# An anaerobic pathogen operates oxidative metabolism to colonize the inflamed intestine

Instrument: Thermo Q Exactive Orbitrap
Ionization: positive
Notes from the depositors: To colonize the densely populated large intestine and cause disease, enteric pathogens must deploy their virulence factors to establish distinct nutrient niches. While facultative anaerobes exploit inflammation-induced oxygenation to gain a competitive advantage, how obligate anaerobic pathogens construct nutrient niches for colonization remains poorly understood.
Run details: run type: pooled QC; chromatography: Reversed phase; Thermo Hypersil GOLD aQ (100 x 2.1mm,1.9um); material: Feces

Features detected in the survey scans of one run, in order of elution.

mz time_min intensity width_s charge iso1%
303.1664 2.07 7.1e5 8 - -
144.0657 2.07 6.7e5 8 - -
210.1126 2.07 4.6e5 4 - -
206.0928 2.07 4.5e5 4 - -
246.1450 2.07 3.2e5 7 - -
361.2080 2.07 3.2e5 10 - -
190.1075 2.10 2.5e6 10 1 9
239.1027 2.10 2.2e6 6 - -
325.6846 2.10 1.6e6 7 2 35
217.4591 2.10 1.4e6 6 3 41
160.1334 2.10 7.5e5 6 - -
361.1717 2.10 6.0e5 9 1 18
202.1075 2.10 4.4e5 6 - -
399.1876 2.10 4.0e5 8 - -
250.0822 2.10 3.9e5 6 - -
423.2601 2.10 3.4e5 6 - -
352.1172 2.10 3.3e5 6 - -
204.0869 2.12 1.3e6 8 1 10
284.1605 2.12 1.2e6 7 1 14
294.1814 2.12 8.2e5 6 - -
159.0766 2.12 4.6e5 4 - -
348.1303 2.12 4.5e5 4 - -
188.1283 2.12 3.7e5 9 - -
180.1020 2.15 2.2e6 6 - -
337.0794 2.15 1.7e6 6 - -
253.1183 2.15 9.9e5 8 - -
318.1660 2.15 9.0e5 6 - -
306.1658 2.15 8.0e5 6 - -
310.1398 2.15 6.9e5 6 - -
150.0915 2.15 5.2e5 6 - -
116.0706 2.15 4.1e5 8 - -
412.1351 2.15 3.6e5 6 - -
270.1085 2.15 3.5e5 14 - -
184.0606 2.15 3.3e5 6 - -
317.1820 2.17 7.3e5 6 - -
376.1714 2.17 3.7e5 8 - -
310.1761 2.17 3.4e5 27 1 19
283.1038 2.20 1.4e6 6 - -
306.1482 2.20 1.1e6 6 - -
151.0616 2.20 1.1e6 6 - -
283.1400 2.20 7.4e5 6 - -
270.1812 2.20 4.4e5 5 - -
356.1200 2.22 1.5e6 6 - -
174.1490 2.22 7.8e5 8 - -
286.1398 2.22 5.6e5 11 - -
218.0926 2.22 5.2e5 4 - -
405.1617 2.22 4.2e5 6 - -
217.1185 2.22 3.5e5 9 - -
259.1290 2.25 7.9e5 6 - -
179.1286 2.25 6.8e5 9 2 22
388.1536 2.25 6.5e5 8 - -
226.1187 2.25 6.3e5 6 - -
281.1496 2.25 6.3e5 6 - -
283.1290 2.25 6.2e5 6 - -
354.1295 2.25 5.6e5 5 - -
204.1232 2.25 5.6e5 6 - -
300.1190 2.25 5.3e5 6 - -
282.1197 2.25 4.3e5 8 - -
394.1280 2.25 3.8e5 6 - -
297.1809 2.25 3.8e5 6 - -
357.2497 2.25 3.7e5 8 - -
303.1453 2.27 1.2e6 6 1 28
245.1609 2.27 1.1e6 6 - -
233.1135 2.27 1.1e6 9 - -
332.1783 2.27 5.5e5 6 - -
348.1765 2.27 4.9e5 8 - -
410.2138 2.27 4.4e5 5 - -
88.0761 2.27 3.8e5 8 - -
254.1387 2.27 3.6e5 6 - -
189.1235 2.30 1.9e6 6 - -
190.1076 2.30 1.6e6 6 1 7
253.1184 2.30 1.4e6 9 - -
182.0926 2.30 1.3e6 6 - -
263.1030 2.30 9.0e5 5 1 15
347.1560 2.30 7.2e5 8 1 10
322.1066 2.30 6.6e5 8 - -
417.2344 2.30 6.0e5 6 - -
413.1239 2.30 5.2e5 6 - -
224.1031 2.30 4.1e5 6 - -
265.0854 2.32 1.3e6 6 - -
379.1282 2.32 1.2e6 6 1 13
247.1113 2.32 1.0e6 6 - -
380.1122 2.32 9.2e5 6 1 11
205.1080 2.32 6.8e5 5 - -
303.1663 2.32 3.3e5 12 - -
187.1443 2.35 1.9e6 6 - -
311.1239 2.35 1.1e6 6 1 17
314.1445 2.35 7.0e5 6 - -
373.2810 2.35 6.7e5 6 - -
318.1662 2.35 6.4e5 6 - -
317.1819 2.35 5.1e5 17 - -
276.1557 2.35 4.9e5 6 - -
194.0674 2.38 2.1e6 5 - -
319.0902 2.38 3.7e5 6 - -
227.1027 2.38 3.4e5 6 - -
255.1452 2.40 1.8e6 5 - -
256.1768 2.40 1.3e6 6 - -
294.1449 2.40 1.1e6 5 - -
196.1225 2.40 1.1e6 6 2 18
361.1979 2.40 9.1e5 5 - -
188.1283 2.40 7.7e5 6 - -
334.1608 2.40 7.2e5 12 1 14
391.2372 2.40 6.5e5 6 - -
215.0486 2.40 3.4e5 6 - -
272.0587 2.40 3.2e5 6 - -
306.1449 2.43 1.2e6 6 1 20
263.0961 2.43 9.3e5 7 1 15
214.1187 2.43 4.9e5 14 - -
376.1714 2.43 3.5e5 6 - -
285.2788 2.43 3.1e5 6 - -
127.0500 2.45 1.4e6 7 - -
283.1401 2.45 4.4e5 6 - -
323.6796 2.45 4.4e5 6 - -
229.1549 2.45 3.3e5 6 - -
118.0862 2.48 2.1e6 35 - -
246.0374 2.48 2.1e6 6 - -
206.0449 2.48 1.1e6 6 - -
304.1503 2.48 1.0e6 10 1 14
250.1286 2.48 6.9e5 6 - -
199.1079 2.48 4.8e5 7 - -
246.1450 2.48 4.6e5 6 - -
204.0868 2.48 3.2e5 8 - -
243.0977 2.50 2.0e6 6 1 11
265.0796 2.50 1.1e6 6 - -
215.1392 2.50 9.9e5 36 1 12
332.6848 2.50 7.7e5 6 2 23
117.0546 2.50 5.5e5 6 - -
128.0536 2.50 5.0e5 6 - -
81.0341 2.50 3.8e5 6 - -
380.1122 2.50 3.7e5 9 - -
99.0443 2.50 3.6e5 6 - -
204.1232 2.50 3.5e5 7 - -
220.1181 2.50 3.1e5 10 - -
267.1340 2.52 2.0e6 7 1 14
294.1814 2.52 9.7e5 7 1 18
674.2629 2.52 5.8e5 6 1 26
347.1561 2.52 4.9e5 7 - -
188.0919 2.52 4.6e5 6 - -
415.1711 2.52 4.5e5 10 1 21
331.1975 2.52 4.4e5 6 - -
211.1078 2.52 3.8e5 6 - -
410.1381 2.55 1.3e6 6 - -
279.1340 2.55 8.5e5 6 - -
288.1428 2.55 7.4e5 5 - -
113.9637 2.55 7.1e5 11 - -
579.2400 2.55 3.4e5 6 - -
414.2023 2.57 1.0e6 6 1 25
433.1932 2.57 3.6e5 6 - -
285.1446 2.57 3.4e5 6 - -
245.1497 2.57 3.4e5 15 - -
217.1184 2.57 3.1e5 9 - -
100.1123 2.60 8.6e5 6 - -
281.1132 2.60 8.3e5 6 - -
243.1341 2.60 6.5e5 6 - -
158.9615 2.60 5.5e5 175 - -
375.1874 2.60 4.4e5 8 1 14
212.1339 2.60 3.7e5 6 - -
277.1395 2.60 3.6e5 8 - -
431.2501 2.63 1.0e6 6 - -
268.1292 2.63 3.2e5 6 - -
318.2023 2.63 3.2e5 6 - -
297.1082 2.65 1.4e6 6 1 14
260.1606 2.65 9.5e5 6 - -
212.0918 2.65 4.7e5 8 - -
139.0755 2.65 4.2e5 8 - -
118.0862 2.68 2.1e6 8 - -
218.0960 2.68 1.1e6 6 - -
276.1078 2.68 1.1e6 6 1 13
201.1473 2.68 9.5e5 6 - -
426.2233 2.68 7.2e5 6 1 26
361.1717 2.68 5.4e5 8 1 17
245.0955 2.68 5.3e5 6 1 12
401.2872 2.68 4.5e5 6 - -
346.1608 2.70 2.1e6 8 1 15
197.1286 2.70 8.8e5 8 - -
328.1867 2.70 7.1e5 6 - -
196.1225 2.70 5.2e5 6 - -
393.2496 2.70 5.0e5 5 - -
330.1294 2.70 3.1e5 8 - -
362.1556 2.73 2.1e6 6 1 13
368.1431 2.73 8.9e5 8 1 16
279.1010 2.75 1.2e6 6 - -
348.1766 2.75 5.5e5 6 - -
290.0692 2.75 5.3e5 6 - -
311.1347 2.75 4.1e5 6 - -
209.0922 2.75 4.0e5 6 - -
462.2192 2.75 3.4e5 7 - -
419.1772 2.78 7.5e5 7 1 18
322.1872 2.78 7.2e5 6 - -
210.1255 2.78 6.7e5 6 - -
419.2432 2.78 5.1e5 6 - -
196.1185 2.78 4.2e5 6 - -
231.1340 2.80 2.1e6 7 - -
318.1659 2.80 6.0e5 7 - -
103.0537 2.80 5.3e5 4 - -
317.1635 2.80 4.5e5 6 - -
154.0499 2.83 1.6e6 5 - -
272.1239 2.83 1.0e6 5 - -
290.1710 2.83 7.2e5 8 - -
113.9636 2.83 7.2e5 19 - -
304.1501 2.83 5.2e5 7 - -
162.9982 2.83 4.0e5 210 - -
318.2021 2.83 3.8e5 10 - -
331.1649 2.85 1.5e6 5 1 21
100.0758 2.85 1.4e6 5 - -
131.0492 2.85 1.3e6 7 - -
188.0682 2.85 1.2e6 7 - -
149.0597 2.85 1.0e6 7 - -
107.0491 2.85 1.0e6 5 - -
375.1873 2.85 9.2e5 7 1 21
167.0832 2.85 9.0e5 7 - -
89.5071 2.85 7.3e5 80 - -
382.1429 2.85 6.9e5 7 1 19
91.0544 2.85 6.2e5 7 - -
289.0917 2.85 5.6e5 5 - -
165.5462 2.85 4.8e5 7 - -
166.6290 2.85 4.4e5 5 - -
217.0642 2.85 3.5e5 13 - -
288.1916 2.87 8.0e5 7 - -
449.1876 2.87 5.3e5 11 1 25
394.1268 2.87 3.9e5 8 - -
139.9823 2.87 3.4e5 138 - -
231.1452 2.89 1.5e6 7 - -
260.0917 2.89 1.0e6 5 - -
263.1172 2.89 8.7e5 5 - -
285.1556 2.89 6.2e5 5 - -
257.1130 2.89 5.2e5 7 - -
362.1556 2.89 5.0e5 7 - -
325.1503 2.89 3.7e5 7 - -
479.1871 2.89 3.6e5 5 - -
293.1131 2.89 3.4e5 7 - -
187.1442 2.92 2.0e6 6 2 18
373.2808 2.92 8.9e5 6 1 23
426.2230 2.92 5.9e5 6 1 22
134.0812 2.92 5.5e5 176 - -
291.1548 2.92 3.1e5 7 - -
328.1390 2.94 4.7e5 19 - -
451.1492 2.94 3.7e5 6 - -
189.0691 2.94 3.6e5 13 - -
368.1449 2.94 3.3e5 8 - -
118.0862 2.97 2.2e6 20 - -
318.1658 2.97 8.2e5 8 - -
290.1499 2.97 4.5e5 8 - -
261.1445 2.97 3.3e5 8 - -
311.1237 2.99 1.3e6 6 1 17
398.1557 2.99 3.7e5 8 - -
324.1715 3.02 8.2e5 6 2 29
113.9637 3.02 6.6e5 12 - -
374.1976 3.02 6.0e5 6 2 33
431.2012 3.02 4.2e5 6 2 30
200.0919 3.05 2.0e6 6 - -
100.0759 3.05 1.1e6 8 - -
213.1235 3.05 1.0e6 6 - -
224.0918 3.05 7.5e5 8 - -
304.1867 3.05 4.9e5 6 - -
303.1663 3.05 3.4e5 8 - -
187.1443 3.07 1.5e6 6 2 17
279.0976 3.07 1.4e6 8 1 17
160.0969 3.07 8.0e5 8 - -
373.2809 3.07 5.1e5 6 - -
204.0868 3.07 3.6e5 8 - -
106.0863 3.10 5.9e5 94 1 6
118.0862 3.12 2.2e6 15 - -
315.1703 3.12 1.5e6 6 1 19
336.1553 3.12 1.2e6 8 - -
348.1765 3.12 6.1e5 9 1 13
376.1716 3.12 3.9e5 6 - -
342.1296 3.15 5.8e5 11 1 14
151.0391 3.15 5.0e5 6 - -
334.1607 3.15 4.6e5 6 - -
361.0767 3.15 3.6e5 6 - -
302.1711 3.17 5.7e5 6 - -
219.0878 3.17 4.4e5 5 - -
295.1290 3.20 1.9e6 6 1 18
550.2722 3.20 7.1e5 6 - -
290.1600 3.20 3.9e5 6 - -
256.1180 3.22 5.3e5 9 1 14
481.5747 3.22 5.0e5 8 3 61
238.1075 3.22 3.3e5 8 - -
304.1503 3.25 1.1e6 6 - -
271.1288 3.25 9.5e5 6 1 12
113.9637 3.25 6.3e5 6 - -
288.1918 3.25 3.9e5 6 - -
319.1291 3.25 3.9e5 9 - -
246.1449 3.27 2.2e6 7 1 11
250.0322 3.27 5.5e5 6 - -
353.1797 3.27 4.3e5 6 - -
260.1606 3.30 2.6e6 6 1 10
331.1975 3.30 1.7e6 6 - -
249.1268 3.30 9.8e5 6 1 12
267.1468 3.30 8.8e5 4 - -
201.1711 3.30 7.8e5 6 - -
286.1761 3.30 6.6e5 7 1 17
442.2296 3.30 6.5e5 7 - -
332.1817 3.30 6.1e5 6 - -
290.1710 3.30 4.2e5 12 - -
301.1505 3.30 4.1e5 6 - -
258.2177 3.30 3.3e5 9 - -
425.2393 3.32 2.2e6 6 - -
281.1495 3.32 1.7e6 6 - -
302.1767 3.32 1.5e6 6 - -
486.2462 3.32 9.5e5 6 3 71
132.1019 3.32 3.7e5 7 - -
430.3023 3.32 3.2e5 7 - -
439.6766 3.35 1.2e6 6 2 50
113.9636 3.35 6.6e5 12 - -
324.1552 3.35 5.6e5 7 - -
294.1812 3.37 2.1e6 6 - -
363.1410 3.37 8.9e5 6 - -
408.1136 3.37 4.7e5 6 - -
212.1493 3.39 1.4e6 6 - -
217.1047 3.39 1.1e6 6 - -
201.1472 3.39 6.4e5 6 2 19
89.5071 3.39 4.9e5 182 - -
348.1399 3.39 4.7e5 7 - -
367.2049 3.42 2.6e6 6 1 21
242.0998 3.42 2.4e6 6 - -
384.1148 3.42 1.3e6 6 1 16
196.0969 3.42 8.6e5 6 - -
508.2615 3.42 5.9e5 6 - -
274.1760 3.42 4.8e5 6 - -
318.1659 3.42 3.5e5 7 1 17
462.2143 3.42 3.4e5 9 - -
340.1500 3.42 3.1e5 6 - -
316.1867 3.44 7.8e5 9 1 12
318.2022 3.44 7.7e5 6 - -
330.1657 3.44 5.8e5 6 - -
208.0605 3.44 4.8e5 6 - -
158.0813 3.47 8.3e5 13 1 7
368.1452 3.47 8.1e5 4 - -
320.1815 3.47 4.2e5 9 - -
344.1814 3.47 3.6e5 15 1 20
180.0880 3.47 3.6e5 6 - -
173.1650 3.49 5.1e5 4 - -
376.1714 3.52 5.8e5 6 - -
412.1646 3.52 3.8e5 10 - -
304.1503 3.54 2.5e6 6 1 13
258.6606 3.54 3.3e5 6 - -
336.2016 3.54 3.2e5 6 - -
408.2347 3.54 3.2e5 6 - -
416.2867 3.56 6.5e5 6 - -
208.6471 3.56 5.6e5 6 - -
229.6581 3.56 5.6e5 7 - -
143.1180 3.56 4.8e5 6 - -
448.2042 3.56 4.8e5 6 - -
253.1183 3.56 4.8e5 15 - -
458.3086 3.56 3.8e5 7 1 21
102.0915 3.56 3.5e5 48 - -
343.1609 3.56 3.5e5 7 - -
132.1020 3.56 3.4e5 7 - -
85.0846 3.59 1.7e6 68 - -
247.1289 3.59 1.4e6 6 - -
259.1708 3.59 8.7e5 4 - -
243.1340 3.59 8.6e5 6 1 10
362.1558 3.59 8.5e5 6 - -
304.1866 3.59 5.8e5 6 - -
463.2033 3.59 4.4e5 6 - -
342.1559 3.59 4.3e5 6 - -
417.1865 3.59 4.1e5 6 - -
397.2445 3.59 3.7e5 6 - -
322.1761 3.59 3.4e5 6 - -
347.1924 3.59 3.3e5 9 - -
341.1564 3.61 9.8e5 6 - -
318.1660 3.61 4.9e5 7 - -
246.1449 3.64 2.5e6 6 1 10
284.1241 3.64 8.3e5 4 - -
196.0970 3.64 7.1e5 7 - -
176.0708 3.64 6.0e5 6 - -
362.1920 3.64 4.5e5 6 - -
187.1443 3.66 2.1e6 6 - -
290.1711 3.66 1.4e6 6 - -
373.2809 3.66 9.0e5 6 - -
419.1774 3.66 7.8e5 6 - -
331.1976 3.66 7.0e5 5 - -
317.1819 3.66 6.7e5 6 - -
167.0453 3.66 5.5e5 6 - -
490.1604 3.66 4.6e5 6 - -
259.0749 3.66 4.4e5 6 - -
228.0690 3.69 2.7e6 5 1 10
237.1235 3.69 2.6e6 6 - -
118.0862 3.69 2.0e6 12 - -
217.0643 3.69 1.1e6 8 1 10
189.0694 3.69 7.4e5 8 - -
448.2046 3.69 5.2e5 6 - -
309.1446 3.69 3.4e5 6 - -
279.1340 3.72 2.6e6 8 1 14
260.1606 3.72 2.4e6 8 1 10
181.0497 3.72 6.0e5 6 - -
391.0871 3.72 3.8e5 6 - -
237.1597 3.74 1.4e6 5 - -
223.1079 3.74 1.3e6 5 - -
395.1563 3.74 6.3e5 6 - -
285.1601 3.74 5.2e5 6 1 18
458.1721 3.74 3.7e5 5 - -
356.1201 3.77 1.8e6 5 - -
238.0936 3.77 1.5e6 5 - -
361.1717 3.77 8.4e5 6 1 15
295.1654 3.77 7.4e5 6 - -
113.9637 3.77 5.9e5 197 - -
317.0997 3.77 3.8e5 6 - -
